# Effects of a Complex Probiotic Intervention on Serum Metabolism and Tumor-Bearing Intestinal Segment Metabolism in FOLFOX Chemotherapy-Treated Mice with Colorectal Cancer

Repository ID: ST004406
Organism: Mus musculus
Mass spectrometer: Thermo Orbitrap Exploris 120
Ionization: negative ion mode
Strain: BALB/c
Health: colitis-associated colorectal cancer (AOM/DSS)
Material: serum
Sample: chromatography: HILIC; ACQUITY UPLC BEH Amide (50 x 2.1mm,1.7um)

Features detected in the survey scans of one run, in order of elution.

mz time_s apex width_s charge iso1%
237.061 183 8.5e4 4 - -
539.950 183 8.4e4 3 - -
435.030 183 8.2e4 3 - -
202.938 183 8.0e4 3 - -
1022.669 183 7.6e4 3 - -
672.794 183 6.8e4 4 - -
572.858 183 6.6e4 11 - -
248.017 183 6.5e4 3 - -
512.931 183 6.3e4 5 - -
768.811 183 5.8e4 4 - -
246.980 183 4.4e4 10 - -
392.879 183 9.9e5 5 1 8
294.902 183 6.6e5 5 1 8
267.074 183 5.7e5 3 - -
242.043 183 3.5e5 3 - -
714.894 183 2.6e5 3 2 68
238.092 183 2.5e5 4 - -
249.025 183 2.2e5 5 - -
196.058 183 1.7e5 4 - -
644.798 183 1.5e5 5 - -
301.062 183 1.5e5 3 - -
463.952 183 1.4e5 3 - -
465.043 183 1.3e5 3 - -
277.032 183 1.2e5 3 - -
742.775 183 1.1e5 5 - -
352.212 183 1.1e5 5 - -
904.721 183 1.1e5 3 - -
209.066 183 9.9e4 4 - -
210.962 183 9.9e4 3 - -
643.874 183 9.6e4 3 - -
806.745 183 9.4e4 3 - -
137.024 183 8.0e4 8 - -
839.827 183 8.0e4 3 - -
924.689 183 7.8e4 4 - -
842.751 183 7.5e4 3 - -
144.973 183 7.0e4 5 - -
986.699 183 6.3e4 3 - -
689.783 183 5.9e4 8 - -
198.017 183 5.5e4 3 - -
140.035 183 5.3e4 5 - -
149.944 183 5.0e4 5 - -
116.978 183 4.6e4 5 - -
566.898 183 3.9e4 5 - -
125.035 183 3.9e4 7 - -
294.118 184 1.1e6 3 1 11
278.087 184 6.9e5 5 - -
221.030 184 4.5e5 3 - -
119.016 184 3.7e5 5 - -
215.007 184 2.9e5 3 - -
179.038 184 1.9e5 5 - -
217.011 184 1.7e5 5 - -
262.092 184 1.6e5 5 - -
221.154 184 1.2e5 5 - -
292.102 184 8.5e4 4 - -
197.092 184 8.3e4 5 - -
726.744 184 6.7e4 7 - -
223.027 184 6.4e4 5 - -
215.014 184 6.1e4 8 - -
728.744 184 4.5e4 5 - -
203.093 185 6.8e4 5 - -
161.036 185 6.2e4 2 - -
380.256 185 5.6e4 12 - -
350.868 185 1.7e5 7 - -
367.104 185 1.7e5 3 - -
448.845 185 1.4e5 6 - -
277.073 185 1.2e5 2 - -
546.822 185 9.8e4 9 - -
135.029 185 9.6e4 5 - -
154.036 185 9.0e4 6 - -
252.892 185 8.6e4 10 - -
87.020 185 6.9e4 3 - -
352.866 185 5.0e4 9 - -
133.050 185 4.3e4 2 - -
94.980 185 3.9e4 4 - -
115.003 185 3.9e4 4 - -
251.078 185 3.7e4 5 - -
307.083 185 3.7e4 3 - -
366.108 185 3.4e4 3 - -
191.019 185 3.2e4 8 - -
172.061 185 3.2e4 7 - -
139.026 185 3.0e4 3 - -
271.227 185 3.0e4 6 - -
630.768 185 3.0e4 4 - -
193.035 185 2.8e4 6 - -
248.972 185 2.8e4 12 - -
296.882 185 2.7e4 5 - -
643.088 185 2.3e4 12 - -
574.859 185 2.1e4 6 - -
187.072 186 3.8e5 3 - -
123.902 186 1.2e5 8 - -
345.227 186 1.0e5 2 - -
432.814 186 7.7e4 6 - -
628.767 186 6.9e4 5 - -
117.954 186 6.2e4 5 - -
530.791 186 5.6e4 6 - -
450.843 186 5.4e4 9 - -
238.858 186 3.4e4 6 - -
532.790 186 2.8e4 6 - -
161.944 186 2.6e4 6 - -
311.295 186 2.4e4 8 - -
492.834 186 2.3e4 6 - -
279.252 186 1.9e4 10 - -
116.035 187 4.0e5 5 1 5
236.860 187 1.4e5 6 - -
334.837 187 1.1e5 6 - -
296.098 187 7.6e4 5 - -
158.045 187 7.1e4 6 - -
591.807 187 5.8e4 6 - -
217.029 187 3.9e4 8 - -
336.835 187 3.7e4 6 - -
220.178 187 2.0e4 10 - -
216.987 188 4.8e4 4 - -
395.853 188 3.7e4 6 - -
493.831 188 3.7e4 6 - -
434.812 188 2.9e4 5 - -
710.770 188 2.8e4 5 - -
252.062 188 2.8e4 6 - -
549.797 188 2.1e4 5 - -
242.176 188 2.1e4 12 - -
178.035 188 1.8e4 6 - -
162.939 189 5.2e5 8 - -
196.072 189 3.8e5 3 - -
376.905 189 5.4e4 11 - -
530.848 189 4.2e4 7 - -
353.843 189 3.1e4 6 - -
612.794 189 2.8e4 6 - -
628.825 189 2.8e4 6 - -
416.840 189 2.3e4 7 - -
451.820 189 2.3e4 5 - -
514.817 189 1.9e4 8 - -
474.882 189 5.2e4 9 - -
432.872 189 5.0e4 9 - -
103.003 189 4.5e4 11 - -
334.895 189 4.3e4 10 - -
325.088 189 4.1e4 7 - -
164.938 189 3.8e4 7 - -
318.863 189 3.0e4 9 - -
575.834 189 2.8e4 7 - -
379.880 189 2.8e4 9 - -
240.035 189 2.2e4 7 - -
220.887 189 2.2e4 10 - -
673.810 189 1.9e4 5 - -
533.823 189 1.9e4 6 - -
242.051 190 4.0e5 7 1 6
341.083 190 1.7e5 6 1 10
236.918 190 3.0e4 9 - -
477.857 190 2.3e4 7 - -
163.061 190 2.3e4 7 - -
341.011 190 2.3e4 8 - -
163.024 190 2.0e4 10 - -
173.056 191 2.2e5 4 - -
88.040 191 1.5e5 4 - -
253.056 191 5.4e4 7 - -
145.061 191 2.3e4 4 - -
173.944 191 2.2e4 7 - -
229.082 192 3.8e4 12 - -
458.908 192 3.1e4 8 - -
278.928 193 4.2e4 11 - -
556.885 193 2.4e4 8 - -
199.097 193 4.9e4 4 - -
307.083 194 5.3e4 5 - -
200.052 194 3.0e4 3 - -
170.057 194 2.6e4 5 - -
201.113 195 9.8e4 3 - -
442.934 196 3.5e4 4 - -
344.957 196 7.0e4 2 - -
942.993 198 1.1e6 7 - -
647.970 198 9.2e5 3 - -
485.001 198 8.9e5 7 - -
127.001 198 1.6e6 9 - -
567.003 198 1.1e6 5 - -
649.006 198 1.0e6 6 - -
291.006 198 7.8e5 7 - -
171.027 198 7.2e5 8 - -
472.002 198 5.4e5 7 - -
957.487 198 4.6e5 4 - -
337.235 198 4.5e5 7 - -
499.038 198 3.9e5 6 - -
103.040 198 3.1e5 3 - -
537.014 199 1.5e6 6 - -
619.017 199 1.1e6 6 - -
701.020 199 1.1e6 5 - -
1113.690 199 9.9e5 3 - -
731.010 199 6.1e5 5 - -
401.040 199 6.0e5 5 - -
96.756 199 4.4e5 3 - -
155.032 199 4.1e5 7 - -
87.998 199 2.7e5 4 - -
97.672 200 1.6e6 4 - -
70.449 200 1.6e6 5 - -
373.009 200 1.5e6 7 - -
82.111 200 1.4e6 6 - -
79.560 200 1.2e6 3 - -
106.783 200 9.3e5 4 - -
1125.385 200 7.8e5 3 - -
1141.024 200 7.7e5 3 - -
109.445 200 7.7e5 5 - -
99.003 200 7.5e5 3 - -
867.016 200 7.0e5 4 - -
124.001 200 6.1e5 6 - -
